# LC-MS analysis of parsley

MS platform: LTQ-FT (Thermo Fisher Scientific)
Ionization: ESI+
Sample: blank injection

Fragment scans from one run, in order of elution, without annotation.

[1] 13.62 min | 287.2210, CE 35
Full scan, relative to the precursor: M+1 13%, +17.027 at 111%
269.1018 10000
224.9919 6050
175.1006 5591
198.9826 4910
270.0360 3064
159.0793 2793
241.2198 2311
223.0819 2024
259.1803 2020
162.9752 1993
246.0256 1868
157.0314 1803
273.1559 1407
161.0334 1382
215.0147 1339
271.2016 1292
185.0365 1194
179.1580 1100
231.0490 1098
202.0172 979
186.9977 961
243.2964 955
133.0642 881
177.1362 837
149.1283 808
110.9365 784
278.1094 752
99.0197 688

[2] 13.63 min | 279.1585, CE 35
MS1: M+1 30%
204.8711 10000
148.9789 3132
261.0406 571
237.9700 406
166.8533 335
237.2764 312

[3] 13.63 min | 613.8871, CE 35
595.7070 10000
568.3846 6909
509.0873 6851
358.2567 4575
297.1779 2593

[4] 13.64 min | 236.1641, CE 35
166.0184 10000
150.9595 831
221.1615 349

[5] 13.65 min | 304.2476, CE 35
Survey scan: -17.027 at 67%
286.8004 10000
262.9153 1714
199.1125 1273
285.7501 713
280.7467 357

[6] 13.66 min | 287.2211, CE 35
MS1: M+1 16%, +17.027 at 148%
269.1927 10000
174.8818 9375
212.9932 5176
225.0818 4629
246.0775 3484
199.1493 3169
269.9381 2869
245.2040 2708
160.9747 2642
187.0857 2421
124.9492 2379
222.8595 2321
188.9480 2262
263.8638 1699
134.9438 1527
258.9894 1517
271.2102 1174
243.2111 1163
203.1399 1117
162.9194 1050
211.1646 1039
240.8267 939
141.1558 905
148.9290 791
226.7404 770
143.1565 763
219.1141 754
84.9731 684

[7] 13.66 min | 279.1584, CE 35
204.8776 10000
149.0113 2405
167.0436 524
237.8613 473
261.1460 370

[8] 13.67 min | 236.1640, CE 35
166.0223 10000
151.0638 842

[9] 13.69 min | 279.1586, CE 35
204.9818 10000
148.9962 3062
261.1749 892
237.9722 606
167.0525 444

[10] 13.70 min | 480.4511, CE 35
319.3155 10000
448.6521 7485
271.1745 5947
461.9057 5562
382.1995 3928
350.1364 3274
392.7654 3005
421.1251 2903
446.4899 2598
409.1442 2537
438.7743 2078

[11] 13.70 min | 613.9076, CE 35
597.1686 10000
518.0620 5122
578.1350 4238
437.3354 2754
531.7968 2744
544.0717 2664
592.6078 2457
283.1411 2336
554.1559 1805
479.6729 1541
569.5140 1541

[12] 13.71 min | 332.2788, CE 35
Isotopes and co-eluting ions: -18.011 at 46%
314.0526 10000
272.2313 4475
272.9672 4404
256.0237 1603
241.7594 1471
269.1196 1215
314.9782 1021
306.7641 967
240.0604 822
286.1186 818
290.8525 803
313.2790 687
296.1245 652
289.7571 525
286.8781 515
260.0496 386
308.3234 364
229.0396 339
220.2056 313

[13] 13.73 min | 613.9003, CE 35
598.9922 10000
357.0980 6553
520.2999 5762
595.3836 5425
541.8110 4619
596.3001 4143
541.0159 3152
286.7559 3008
569.6538 2874
597.3126 2710
484.2020 2123
451.2568 1682
573.0583 1533

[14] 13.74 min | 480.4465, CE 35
461.8522 10000
318.1000 5586
421.0385 3608
462.9633 3086
280.3081 2847
433.7784 2791
398.0757 2578
405.1143 2415
445.1798 1625
453.2437 1559
324.9388 1355
434.7011 1329
391.4521 1149
334.0249 893
448.1142 893
198.1130 825
464.8914 761
203.1031 760
374.2263 590

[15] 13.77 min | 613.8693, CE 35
596.1703 10000
355.0966 6826
591.8083 6357
577.4697 5166
356.3160 3755
421.3668 3274
534.6021 2549
214.1539 1960
484.1333 1837
482.6777 1489
254.0510 1122

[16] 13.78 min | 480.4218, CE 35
461.9781 10000
448.1140 9692
435.6784 8374
434.1995 7827
462.8616 6362
438.8880 6328
381.7987 5806
367.2190 5649
471.7785 2957
318.2744 2800
421.1379 2771
444.2524 1886
420.0205 1738
418.4214 1733
404.1922 1584
433.1345 1578

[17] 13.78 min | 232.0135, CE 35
190.8941 10000
214.0880 462

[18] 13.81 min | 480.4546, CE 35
462.0534 10000
449.2907 4990
463.1351 4312
377.8261 3633
406.7408 3020
454.0041 2969
405.1682 2257
461.0398 2239
375.2570 2151
425.9541 2078
274.3444 2074
434.7703 1978
365.2503 1635
420.2035 1545
434.1256 1454
184.2201 1367
451.8520 1356
444.2852 1272
381.6892 1191
227.9720 745

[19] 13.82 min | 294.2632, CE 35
249.0258 10000
275.9602 534

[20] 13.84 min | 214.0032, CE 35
172.9599 10000
158.0068 1035
168.0076 974
195.0556 826
195.9629 540
102.0098 527
181.9614 501

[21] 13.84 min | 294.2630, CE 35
249.1954 10000
275.9861 630

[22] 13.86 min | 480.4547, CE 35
464.1787 10000
439.9723 9678
462.0862 8022
427.1470 7700
463.1126 7690
383.0201 7026
435.0145 7002
438.9138 6909
433.4658 5264
436.4102 3958
447.7994 3730
443.7123 2891
256.7412 1815
420.0906 1647

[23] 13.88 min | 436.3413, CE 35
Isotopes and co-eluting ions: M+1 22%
391.0871 10000
390.2626 827
417.6966 333

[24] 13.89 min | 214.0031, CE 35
172.9256 10000
157.8775 1024
196.0100 570
195.0511 495
167.9307 494
177.1773 339
101.9988 312

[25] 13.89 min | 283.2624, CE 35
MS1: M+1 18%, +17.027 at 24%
265.1974 10000
247.3062 5850
135.0621 1898
94.9867 1757
241.2434 1396
109.0583 1279
149.1136 1143
163.1884 1127
267.0548 931
165.0096 817
121.0077 714
137.1279 692
236.9908 681
123.1237 645
177.1465 589
191.0981 540
92.9325 507
195.1368 486
153.0135 447
81.0921 429
151.1649 386
83.0827 377
154.8399 349
96.9267 308

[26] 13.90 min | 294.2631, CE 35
249.0009 10000
252.8629 309

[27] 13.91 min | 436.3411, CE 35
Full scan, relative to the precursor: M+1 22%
391.2105 10000
148.9138 509

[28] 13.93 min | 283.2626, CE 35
265.2013 10000
247.2818 5757
135.0920 2303
94.8807 1899
149.1505 1198
109.0199 1111
163.0898 1009
241.2078 909
237.0390 820
191.2085 715
120.9601 634
169.0661 594
122.9702 588
177.1851 559
267.0511 545
97.0081 479
81.0587 477
213.2582 429
164.9312 426
111.0254 412
183.0241 367
227.0553 352
83.0414 335
268.0678 324
185.0391 316
136.9562 314

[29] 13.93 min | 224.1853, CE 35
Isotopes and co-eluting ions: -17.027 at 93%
207.1566 10000
182.9215 7349
208.0736 1328
206.0111 1129
177.9998 651
203.9876 409
200.8436 381
191.9764 352

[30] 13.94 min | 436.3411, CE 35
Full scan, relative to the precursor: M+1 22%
391.9927 10000
391.0345 2233
299.1109 320
413.9012 305
